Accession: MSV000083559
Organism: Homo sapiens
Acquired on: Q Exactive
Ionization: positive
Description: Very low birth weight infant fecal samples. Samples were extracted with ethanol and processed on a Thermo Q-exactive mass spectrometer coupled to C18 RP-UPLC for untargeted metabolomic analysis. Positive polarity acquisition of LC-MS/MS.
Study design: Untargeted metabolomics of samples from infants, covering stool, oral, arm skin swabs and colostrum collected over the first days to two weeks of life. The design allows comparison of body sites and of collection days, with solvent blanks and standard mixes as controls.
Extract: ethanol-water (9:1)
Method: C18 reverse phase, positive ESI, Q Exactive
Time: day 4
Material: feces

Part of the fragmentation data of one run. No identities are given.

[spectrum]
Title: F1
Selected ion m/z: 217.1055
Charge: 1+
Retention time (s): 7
m/z|Intensität
81.0701|2
83.0494|2
89.0600|3
105.0340|7
111.0441|13
128.9509|2
129.0548|2
131.0016|13
132.9211|2
138.9929|2
149.0123|43
155.0702|14
157.0262|14
167.0233|9
173.0808|14
176.9329|2
176.9724|2
177.0072|39
194.9439|23
195.0174|8
208.8986|2
212.9550|2
217.1054|100

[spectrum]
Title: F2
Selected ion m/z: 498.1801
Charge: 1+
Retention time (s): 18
m/z|Intensität
244.0794|35
277.0894|100
278.0928|10

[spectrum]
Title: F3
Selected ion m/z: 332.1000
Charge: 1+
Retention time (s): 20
m/z|Intensität
102.0551|3
105.0337|8
126.0552|7
149.0601|100
150.0634|10
172.0447|3
181.0499|6
184.0447|4
193.0499|8
200.0232|5
202.0551|4
232.0660|6
241.0328|9
241.0708|14
272.0741|3
296.0744|3
314.0845|22
332.0955|20

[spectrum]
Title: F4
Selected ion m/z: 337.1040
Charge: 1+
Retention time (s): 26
m/z|Intensität
86.0967|4
126.0549|1
132.1021|6
149.0126|1
164.9849|1
245.0340|1
337.1047|100

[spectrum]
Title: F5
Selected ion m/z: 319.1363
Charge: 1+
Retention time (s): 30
m/z|Intensität
85.0286|2
109.0286|3
125.0233|1
141.0548|6
145.0499|1
157.0493|1
174.0389|6
188.0545|13
227.0238|1
228.0233|1
319.1365|100

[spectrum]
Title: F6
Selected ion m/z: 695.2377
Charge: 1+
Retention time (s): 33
m/z|Intensität
159.0281|18
173.0436|77
174.0470|5
210.0500|16
251.0883|8
305.0854|56
306.0880|7
413.1423|100
414.1466|17

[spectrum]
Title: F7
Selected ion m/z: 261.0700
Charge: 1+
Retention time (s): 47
m/z|Intensität
56.9655|3
57.0705|3
86.0967|4
132.1023|4
149.0128|5
169.0174|12
187.0280|100
188.0314|8
199.0972|4
205.0387|41
206.0428|4
215.0600|4

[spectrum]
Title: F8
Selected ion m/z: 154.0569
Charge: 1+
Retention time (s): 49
m/z|Intensität
56.9653|4
67.0546|5
72.9375|13
75.0100|15
81.0099|5
81.0702|7
84.0152|57
90.0151|23
90.9478|4
93.0205|24
95.0493|8
95.0857|5
97.0650|3
99.0204|9
103.0229|13
109.0650|6
109.1014|4
111.0442|7
111.0806|4
112.0283|100
113.9638|31
114.0247|4
121.0340|4
125.0191|7
131.0017|5
131.9744|13
149.0124|9

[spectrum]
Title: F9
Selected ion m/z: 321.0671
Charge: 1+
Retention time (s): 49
m/z|Intensität
116.0709|9
149.0125|8
154.9816|8
172.9925|5
177.0071|11
199.0080|20
211.0085|13
228.0234|6
228.9784|16
229.0189|100
230.0213|14
246.9871|7
247.0294|4

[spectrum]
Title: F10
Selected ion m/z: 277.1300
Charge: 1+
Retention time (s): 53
m/z|Intensität
95.0491|4
99.0441|3
141.0223|3
162.9898|3
164.9845|4
185.0119|33
187.0051|15
192.0999|4
203.0228|100
204.0085|5
204.0268|9
205.0156|13
209.0772|6
218.0239|3
221.0339|43
222.0183|5
225.1123|3
235.1698|22
237.0732|12
248.0339|10
259.0478|9
259.1151|54
260.1179|8

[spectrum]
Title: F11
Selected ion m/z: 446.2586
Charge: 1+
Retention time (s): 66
m/z|Intensität
68.9411|6
73.0472|8
77.9659|7
89.0599|54
91.0576|38
112.1107|7
131.8896|7
133.0863|27
140.0689|46
149.0459|7
165.1931|7
167.0553|27
177.1122|7
190.2149|7
239.1494|100
240.1520|11
359.0292|24
374.3155|7

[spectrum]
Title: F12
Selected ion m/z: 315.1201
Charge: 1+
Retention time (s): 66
m/z|Intensität
105.0336|16
149.0600|100
150.0633|10

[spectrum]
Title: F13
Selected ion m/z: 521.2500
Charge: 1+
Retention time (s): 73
m/z|Intensität
261.1310|100
262.1350|11
283.1122|15

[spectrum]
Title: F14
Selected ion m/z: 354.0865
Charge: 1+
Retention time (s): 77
m/z|Intensität
73.0289|4
89.0599|4
97.9914|4
116.0020|5
134.0128|3
136.0757|4
207.0331|34
208.0363|3
218.0492|5
225.0439|18
236.0597|100
237.0628|9
254.0701|48
255.0738|6
262.0381|3
280.0492|16
298.0597|28
299.0626|3
310.0957|5
354.0867|40

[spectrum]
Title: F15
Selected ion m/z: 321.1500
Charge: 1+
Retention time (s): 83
m/z|Intensität
199.0087|7
201.0442|6
211.0097|6
228.9819|9
229.0186|33
246.9898|5
247.0498|10
303.1413|100
304.1451|12
321.1531|57

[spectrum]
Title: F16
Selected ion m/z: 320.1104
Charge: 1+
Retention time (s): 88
m/z|Intensität
228.9805|1
229.0188|3
303.1411|22
320.1105|100

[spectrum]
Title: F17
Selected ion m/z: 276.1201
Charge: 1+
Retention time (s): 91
m/z|Intensität
56.9654|4
73.0287|2
114.0916|2
123.0441|7
131.0017|6
132.1020|67
133.1055|5
136.0283|3
139.0390|16
147.0440|2
149.0123|18
167.0232|4
183.0312|2
211.0441|11
273.0766|3
276.1205|100

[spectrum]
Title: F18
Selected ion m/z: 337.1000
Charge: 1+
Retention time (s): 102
m/z|Intensität
83.0492|3
84.0808|3
89.0599|3
153.0760|9
175.0891|100
183.0784|5
185.0803|10
259.0652|4
337.1033|23

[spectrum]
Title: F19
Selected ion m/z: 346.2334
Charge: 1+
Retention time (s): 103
m/z|Intensität
89.0599|100
90.0631|37
91.0638|4
133.0860|53
134.0894|35
135.0904|5
177.1124|10
178.1157|10
328.2046|31
329.2066|8

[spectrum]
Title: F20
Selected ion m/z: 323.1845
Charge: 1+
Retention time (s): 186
m/z|Intensität
69.0702|5
71.0495|5
71.0860|5
81.0702|7
83.0494|9
85.0649|5
87.0441|9
93.0701|8
95.0495|6
95.0858|7
97.0648|5
99.0443|7
99.0807|6
107.0857|8
109.0649|7
109.1010|6
111.0807|7
119.0855|5
123.0806|7
125.0962|7
127.1122|6
133.1010|6
135.0806|8
135.1170|4
137.0958|5
151.0751|5
151.1116|4
153.0913|11
155.1068|5
163.0751|5
165.0907|5
221.1177|14
287.1634|11
305.1739|11
305.2104|5
323.1826|100

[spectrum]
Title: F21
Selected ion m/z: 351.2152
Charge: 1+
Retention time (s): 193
m/z|Intensität
67.0547|2
69.0702|1
70.0655|2
71.0495|1
71.0859|1
79.0544|1
81.0702|2
83.0856|1
85.0652|1
93.0701|2
95.0491|1
95.0856|3
99.0443|2
99.0805|1
105.0337|1
105.0701|1
107.0857|2
109.0652|2
109.1014|3
119.0856|1
121.1013|2
123.0805|2
123.1168|1
125.0962|1
131.0857|1
133.1014|1
145.1014|1
147.1171|2
149.0600|4
149.0965|1
157.1016|3
159.1171|2
165.0893|3
253.1950|3
333.2048|3
351.2148|100

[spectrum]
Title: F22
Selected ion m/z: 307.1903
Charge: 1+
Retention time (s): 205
m/z|Intensität
55.0548|15
57.0341|13
67.0547|18
69.0703|11
71.0859|21
79.0546|19
81.0702|19
83.0858|17
93.0700|30
95.0857|19
97.1014|17
99.0806|21
105.0700|12
107.0858|18
109.1014|14
111.0805|20
113.0597|10
119.0855|12
121.0649|13
123.0805|14
125.0963|20
135.0807|14
157.0861|16
159.0809|22
163.0760|10
177.0916|15
191.1068|90
192.1100|13
205.1227|11
207.1018|18
243.1749|16
261.1849|14
271.1688|17
289.1798|100
290.1826|23
307.1880|95

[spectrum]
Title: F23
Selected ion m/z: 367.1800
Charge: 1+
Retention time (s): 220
m/z|Intensität
71.0859|5
81.0701|3
95.0857|3
99.0807|3
105.0337|4
113.0599|3
113.0962|3
134.9841|3
141.0911|6
149.0599|10
152.9950|19
162.9793|19
163.0756|13
171.1019|5
180.9899|100
181.9935|4
185.1173|3
199.0005|5
237.0525|10
255.0634|5
275.2005|3
293.2111|6

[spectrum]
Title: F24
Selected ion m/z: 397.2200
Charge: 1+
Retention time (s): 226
m/z|Intensität
55.0548|5
67.0547|5
69.0703|6
71.0858|4
81.0701|14
93.0701|13
95.0857|15
97.1013|9
99.0441|12
99.0805|5
105.0701|7
107.0855|11
109.1015|10
111.0806|5
119.0857|6
121.1012|8
125.0961|7
127.1114|6
131.0854|5
133.0649|5
133.1013|9
135.1167|5
145.1012|7
147.1172|9
149.0605|6
159.1171|11
165.1278|5
183.1376|5
187.1483|5
209.1172|11
213.1640|7
255.2101|8
357.2022|5
361.2376|5
379.3111|5
397.2196|100

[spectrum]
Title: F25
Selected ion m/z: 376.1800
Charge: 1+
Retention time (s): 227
m/z|Intensität
72.0448|4
95.0857|3
105.0336|38
118.0500|14
121.0285|38
149.0600|4
163.0756|100
164.0789|11
179.0705|93
180.0739|11
335.2193|4

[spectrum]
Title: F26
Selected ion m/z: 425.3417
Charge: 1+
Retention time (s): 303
m/z|Intensität
57.0704|100
67.0547|35
69.0703|56
71.0859|86
81.0702|74
83.0857|52
85.1014|79
93.0702|41
95.0857|81
97.0650|25
97.1013|45
105.0701|36
107.0857|43
109.1012|72
119.0855|27
121.1013|46
123.1170|29
131.0854|25
133.1013|42
135.1170|35
145.1013|35
149.1331|41
161.1328|29
171.1168|29
180.9899|64
181.9934|26
183.1165|25
185.1328|43
191.1064|26
197.1333|31
199.1484|31
213.1641|30
239.1794|39
285.1866|27
379.3365|43
425.3479|74

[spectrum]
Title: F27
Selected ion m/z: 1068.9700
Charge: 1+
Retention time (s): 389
m/z|Intensität
112.1453|4
120.9553|4
132.8988|4
155.1047|4
532.4719|69
533.4797|28
558.4859|100
559.4894|49
560.4955|8
861.6273|5

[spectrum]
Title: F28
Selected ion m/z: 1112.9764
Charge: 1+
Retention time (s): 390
m/z|Intensität
321.2407|7
558.4874|27
559.4891|8
575.4647|11
576.4723|14
577.4811|100
578.4857|25

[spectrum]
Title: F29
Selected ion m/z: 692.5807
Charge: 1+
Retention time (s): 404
m/z|Intensität
63.9179|2
165.0283|3
191.9503|2
281.0991|3
557.6358|3
692.5817|100

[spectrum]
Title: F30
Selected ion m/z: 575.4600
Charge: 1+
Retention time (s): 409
m/z|Intensität
227.2008|28
235.1307|100
236.1345|10
278.2853|10
575.4641|40

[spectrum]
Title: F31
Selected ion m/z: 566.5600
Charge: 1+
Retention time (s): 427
m/z|Intensität
67.0548|3
81.0701|4
82.0654|7
95.0858|4
250.2528|7
251.2569|7
262.2530|82
263.2563|96
264.2651|18
265.2720|17
280.2635|7
281.2660|10
281.2950|30
282.2784|100
283.2835|27
284.2870|3
299.3052|21
300.3084|6
309.3260|28
310.3089|88
311.3130|28
327.3373|20
328.3401|5
547.5281|7

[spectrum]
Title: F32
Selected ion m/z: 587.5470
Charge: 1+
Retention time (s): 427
m/z|Intensität
586.5177|40
587.5483|100

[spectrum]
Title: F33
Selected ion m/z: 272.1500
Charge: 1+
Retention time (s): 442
m/z|Intensität
124.0870|6
148.0870|3
149.0713|6
162.9981|2
230.1405|52
231.1242|25
231.1438|7
232.0696|17
232.1275|2
254.2475|3
272.1506|100

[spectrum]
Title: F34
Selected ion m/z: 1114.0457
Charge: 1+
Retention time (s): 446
m/z|Intensität
562.5177|62
563.5208|17
574.5175|100
575.5209|30

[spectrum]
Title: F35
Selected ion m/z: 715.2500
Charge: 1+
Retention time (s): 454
m/z|Intensität
59.0496|4
59.0610|10
81.0701|3
95.0854|4
142.9386|17
164.9207|100
232.9082|48
262.2543|4
264.2692|5
300.8968|8
